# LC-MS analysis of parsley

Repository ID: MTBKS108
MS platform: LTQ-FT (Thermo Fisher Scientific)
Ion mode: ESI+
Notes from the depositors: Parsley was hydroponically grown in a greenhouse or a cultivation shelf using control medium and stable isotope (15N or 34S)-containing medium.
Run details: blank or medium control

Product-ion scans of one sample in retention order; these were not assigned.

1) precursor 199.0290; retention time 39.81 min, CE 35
[157.9828, 100]; [96.8624, 19]; [83.0739, 16]; [121.0740, 11]; [95.0246, 10]; [111.0373, 10]; [80.9199, 8]; [107.0384, 8]; [93.0301, 8]; [68.9971, 7]; [128.1487, 5]; [66.9866, 5]; [99.9580, 5]; [78.9830, 5]; [114.0344, 4]; [124.9844, 4]; [181.1828, 4]; [86.1103, 4]; [163.1192, 3]; [72.0597, 3]; [109.0881, 3]; [135.0746, 3]; [180.1994, 3]; [83.9884, 2]; [156.1768, 1]; [70.9743, 1]; [108.0254, 1]; [69.9558, 1]; [98.0538, 1]; [171.0322, 1]; [105.0524, 1]; [109.9964, 1]

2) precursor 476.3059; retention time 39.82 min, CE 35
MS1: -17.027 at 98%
[459.3090, 100]; [457.9641, 5]; [353.3566, 3]; [441.3096, 3]; [430.1225, 2]; [344.6932, 2]; [448.6931, 2]; [434.2405, 1]; [171.0455, 1]; [417.8032, 1]; [177.0491, 1]

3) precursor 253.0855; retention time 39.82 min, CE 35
[235.0499, 100]; [151.0904, 58]; [195.0296, 25]; [241.1991, 17]; [210.9844, 16]; [238.2487, 14]; [212.0500, 12]; [217.1216, 11]; [197.2127, 11]; [207.2008, 10]; [132.9137, 9]; [174.8011, 8]; [108.9869, 8]; [151.8655, 7]; [179.2238, 6]; [152.9382, 6]; [237.2521, 5]; [189.1517, 5]; [129.0460, 5]; [159.0807, 5]; [181.2059, 4]; [209.2471, 4]; [153.9645, 4]; [111.8774, 3]; [169.1522, 3]; [126.0409, 3]; [183.9049, 3]; [97.0754, 2]; [79.1041, 2]; [87.1223, 2]; [124.8590, 2]; [127.0000, 2]; [243.8916, 2]; [165.1825, 2]; [137.1370, 2]; [172.0295, 1]

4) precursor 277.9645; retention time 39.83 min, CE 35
[235.2466, 100]; [237.0359, 83]; [231.1544, 13]; [215.1615, 9]; [249.8773, 8]; [232.2927, 7]; [175.0586, 7]; [156.0796, 5]; [242.1533, 4]; [254.8306, 4]; [268.9288, 3]; [173.0392, 3]; [218.9445, 3]; [113.0004, 3]; [197.9694, 3]; [227.1801, 2]; [141.1820, 2]; [158.9782, 1]; [105.0400, 1]; [247.1959, 1]; [165.0930, 1]; [233.9254, 1]; [149.1460, 1]; [162.9907, 1]

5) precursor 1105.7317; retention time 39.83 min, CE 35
[1068.2118, 100]; [1017.6940, 99]; [912.5702, 97]; [1019.4504, 56]; [1086.7761, 52]; [957.7412, 39]

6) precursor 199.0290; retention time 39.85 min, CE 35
[157.9043, 100]; [82.9979, 23]; [96.9967, 21]; [121.0987, 16]; [68.9457, 13]; [107.0737, 12]; [94.9292, 12]; [110.9671, 11]; [81.0552, 10]; [100.0017, 9]; [114.0196, 8]; [92.9507, 8]; [181.2222, 7]; [128.1087, 6]; [72.0353, 5]; [156.1494, 5]; [79.0124, 4]; [163.0775, 4]; [139.1138, 4]; [125.0305, 3]; [67.0680, 3]; [85.9897, 3]; [84.0442, 3]; [98.0208, 3]; [96.0574, 3]; [109.1102, 3]; [71.0092, 2]; [135.1277, 2]; [110.0805, 2]; [123.1216, 2]; [124.0065, 2]; [122.0992, 2]; [112.0216, 2]; [108.0695, 1]; [142.1527, 1]; [91.0574, 1]

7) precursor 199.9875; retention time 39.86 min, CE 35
[158.8306, 100]; [111.1036, 1]

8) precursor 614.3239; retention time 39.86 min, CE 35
[596.9470, 100]; [595.8208, 98]; [581.8447, 50]; [437.0389, 44]; [594.3139, 33]; [587.8766, 19]; [578.9736, 19]; [603.0071, 17]; [509.2524, 15]; [578.2917, 15]; [580.1193, 13]; [592.1879, 9]; [524.0840, 8]; [586.7373, 6]

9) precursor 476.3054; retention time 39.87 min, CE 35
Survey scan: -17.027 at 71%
[459.2044, 100]; [468.4331, 4]; [464.4967, 3]; [371.1499, 2]; [435.1189, 2]; [441.2932, 2]; [373.2929, 2]; [265.0266, 1]; [395.1916, 1]; [203.8332, 1]; [380.0988, 1]

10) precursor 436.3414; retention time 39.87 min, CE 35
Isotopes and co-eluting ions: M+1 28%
[390.9707, 100]; [394.8486, 7]; [418.2438, 3]; [419.2161, 3]; [205.8535, 3]; [374.1260, 3]; [413.8419, 2]; [279.2253, 2]; [400.8281, 2]; [409.0384, 2]; [346.8581, 2]; [382.3016, 1]; [408.0260, 1]; [377.2295, 1]

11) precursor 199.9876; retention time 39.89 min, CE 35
[158.9029, 100]; [182.1079, 1]

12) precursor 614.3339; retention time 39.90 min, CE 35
[599.9346, 100]; [601.4692, 57]; [555.5936, 42]; [596.4686, 37]; [592.1859, 31]; [502.9169, 29]; [567.8192, 28]; [598.8546, 28]; [569.1805, 27]; [572.1895, 27]; [570.4142, 26]; [448.2876, 25]; [287.0228, 24]; [223.7411, 24]; [584.7568, 20]; [573.4205, 18]; [595.6730, 17]; [541.8768, 16]; [605.4059, 16]; [476.0424, 14]; [509.2785, 12]; [590.6985, 10]; [583.9999, 8]; [299.9374, 7]

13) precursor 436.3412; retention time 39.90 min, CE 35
[390.9975, 100]; [148.9749, 7]; [418.0769, 7]; [419.0860, 4]; [412.8308, 4]; [394.9501, 3]; [332.2000, 3]; [425.2603, 3]; [330.8938, 3]; [426.7053, 3]; [416.1815, 2]; [312.9184, 2]; [318.9885, 2]; [374.1804, 1]; [365.4372, 1]

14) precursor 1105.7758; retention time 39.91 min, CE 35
[1059.9470, 100]

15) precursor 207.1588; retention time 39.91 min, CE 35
[151.0582, 100]; [133.0193, 56]; [145.1106, 28]; [89.0394, 17]; [166.0302, 7]; [189.1212, 5]; [161.0788, 4]; [163.0691, 3]; [147.1660, 2]; [122.9653, 2]; [165.1189, 2]; [81.0173, 2]; [186.0150, 1]; [118.9570, 1]; [166.9875, 1]; [120.9313, 1]

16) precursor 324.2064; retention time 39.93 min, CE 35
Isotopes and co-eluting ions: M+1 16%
[268.1925, 100]; [212.1197, 3]

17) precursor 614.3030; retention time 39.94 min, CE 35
[596.2847, 100]; [567.9450, 34]; [517.8478, 30]; [594.0150, 24]; [501.1757, 23]; [578.2927, 18]; [470.9971, 16]; [590.4132, 14]; [597.0340, 14]; [588.3360, 13]; [307.2421, 10]; [289.9699, 10]; [358.9637, 6]; [413.8984, 5]; [542.9531, 4]

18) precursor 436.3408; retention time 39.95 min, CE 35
[391.0753, 100]; [417.9822, 15]; [400.2616, 8]; [412.9269, 7]; [419.0311, 6]; [389.9739, 6]; [149.1666, 4]; [395.1308, 3]; [279.1479, 3]; [289.2531, 3]; [355.8859, 2]; [337.0731, 2]; [209.1599, 1]; [326.0873, 1]; [401.0971, 1]; [404.2791, 1]

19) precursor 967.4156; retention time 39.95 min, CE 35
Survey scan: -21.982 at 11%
[921.2680, 100]; [739.0569, 56]; [949.3492, 49]; [713.4593, 37]; [836.0020, 33]; [923.1178, 30]; [882.5941, 21]; [941.4637, 21]; [939.8450, 20]; [861.5496, 14]; [857.6231, 11]

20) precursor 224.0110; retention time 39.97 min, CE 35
[183.0202, 100]; [207.1159, 19]; [153.0779, 12]; [200.8843, 7]; [206.2489, 7]; [196.1374, 5]; [208.1026, 3]; [152.0798, 3]; [180.0084, 2]; [165.1420, 2]; [145.0217, 2]; [149.1364, 2]; [143.1728, 2]; [181.0740, 1]; [163.1983, 1]; [178.8575, 1]; [140.9441, 1]; [126.0154, 1]; [142.0264, 1]

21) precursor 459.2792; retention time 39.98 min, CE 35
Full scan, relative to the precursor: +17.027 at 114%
[441.2399, 100]; [309.3683, 76]; [371.1577, 41]; [440.4789, 37]; [133.0830, 27]; [307.3115, 26]; [265.1940, 25]; [412.9883, 24]; [177.0803, 24]; [417.8397, 21]; [423.3532, 17]; [431.0198, 16]; [353.2743, 15]; [444.2156, 14]; [388.1864, 11]; [221.0803, 10]; [355.0203, 10]; [361.0792, 9]; [238.9640, 6]; [174.8989, 6]; [397.8028, 5]; [403.2993, 5]; [414.9081, 4]; [283.1842, 4]; [427.3507, 3]; [421.3458, 3]; [161.0982, 2]; [359.9972, 2]; [400.3315, 1]; [433.7268, 1]

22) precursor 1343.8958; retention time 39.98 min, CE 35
[1332.7931, 100]; [1336.9130, 3]; [1218.3896, 3]

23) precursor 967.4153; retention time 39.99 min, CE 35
[950.0128, 100]; [951.7588, 91]; [857.5739, 70]; [948.8025, 67]; [912.0160, 64]; [928.8127, 50]; [923.9456, 41]; [931.3209, 41]; [940.0063, 35]; [897.8868, 33]; [952.9410, 27]

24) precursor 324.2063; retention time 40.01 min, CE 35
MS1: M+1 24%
[268.1626, 100]; [212.0792, 3]

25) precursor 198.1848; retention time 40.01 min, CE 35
[82.9221, 100]; [157.0589, 65]; [107.0859, 63]; [96.9783, 61]; [94.9904, 48]; [121.1404, 44]; [80.9491, 42]; [69.0325, 39]; [100.0992, 38]; [93.0110, 35]; [128.1228, 34]; [111.1026, 34]; [113.9262, 32]; [180.1709, 28]; [125.0675, 24]; [78.9995, 22]; [71.9983, 19]; [86.0414, 17]; [163.1366, 14]; [67.0106, 14]; [135.0545, 13]; [139.0162, 12]; [71.0164, 10]; [109.0743, 10]; [124.0594, 9]; [181.2125, 8]; [98.8651, 6]; [84.9650, 6]; [123.1050, 6]; [110.1487, 5]; [97.8960, 4]; [169.9619, 4]; [137.1186, 3]; [70.0128, 3]; [138.1170, 3]; [91.0414, 2]

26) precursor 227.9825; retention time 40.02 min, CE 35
[186.9751, 100]; [210.1839, 1]

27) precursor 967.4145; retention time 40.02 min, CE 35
[949.2816, 100]; [943.0134, 78]; [950.0335, 35]; [832.6635, 34]; [567.7476, 21]; [924.2065, 15]; [838.8148, 11]; [937.1779, 10]; [926.6229, 7]; [930.8267, 7]; [924.8741, 7]

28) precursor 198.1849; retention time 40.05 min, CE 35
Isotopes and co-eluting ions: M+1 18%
[96.9655, 100]; [83.0762, 86]; [157.0278, 77]; [106.9710, 75]; [81.0565, 68]; [95.0535, 62]; [69.0322, 59]; [93.0135, 58]; [121.0437, 57]; [111.0461, 44]; [128.1664, 39]; [180.0224, 36]; [114.1090, 33]; [100.0697, 32]; [125.0484, 26]; [86.0565, 22]; [78.9910, 21]; [109.0627, 19]; [135.0379, 18]; [163.1991, 17]; [110.1111, 16]; [66.9845, 16]; [71.0252, 15]; [72.0103, 14]; [181.1915, 11]; [124.1423, 11]; [99.0943, 9]; [142.0540, 8]; [123.1306, 5]; [154.0079, 4]; [90.9196, 4]; [105.0050, 3]; [83.9320, 3]; [139.9778, 3]; [136.9327, 3]; [154.9245, 2]

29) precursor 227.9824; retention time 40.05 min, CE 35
[186.9527, 100]; [210.0709, 4]; [195.8872, 1]

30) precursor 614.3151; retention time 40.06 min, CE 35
[596.1350, 100]; [452.3104, 39]; [567.8898, 34]; [353.2109, 31]; [488.7103, 23]; [583.8292, 22]; [569.0829, 21]; [579.1864, 19]; [595.3737, 18]; [572.9144, 18]; [596.7791, 17]; [577.8759, 15]; [527.8543, 11]; [374.2360, 7]; [350.3455, 6]; [545.6314, 6]; [558.9431, 6]; [604.9542, 3]
